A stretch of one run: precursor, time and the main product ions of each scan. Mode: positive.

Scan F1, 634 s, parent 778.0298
99.079 16
124.084 13
131.099 15
161.121 12
175.113 11
193.115 23
240.153 11
260.141 13
643.434 12
778.036 100

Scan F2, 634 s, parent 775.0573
146.094 100
154.103 42
190.130 50
243.160 39
302.184 37
411.273 39
429.274 35
466.346 48
621.415 56
746.973 38

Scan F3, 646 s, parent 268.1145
87.044 33
88.048 11
101.060 100
112.076 14
135.078 10
172.097 23
186.111 49
187.113 18
207.153 11
253.124 11

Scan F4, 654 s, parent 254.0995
87.043 98
88.045 12
97.029 11
112.075 12
170.028 30
170.092 10
172.096 100
173.101 12
188.038 10
196.012 11

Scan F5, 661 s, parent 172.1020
86.064 5
87.047 100
88.051 5
89.048 5
112.079 29
113.083 5
117.063 4
130.088 6
132.071 6
172.103 5

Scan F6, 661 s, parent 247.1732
83.063 2
107.063 11
124.090 100
125.092 7
148.090 28
149.095 3
165.118 7
189.117 3

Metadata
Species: Bacillus pumilus with Zea mays
Mass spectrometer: maXis
Preparation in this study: Rhizosphere extracted with 80% methanol; maXis QTOF, C18 column, positive mode, 5 µL injection.
Sample: extract: 80% methanol; method: C18 column, positive mode, maXis; material: maize rhizosphere; treatment: Bacillus pumilus inoculation
Study: 2015 10 05 BacilliInteractions
Tags: Bacillus Interaction Rhizosphere, Maize
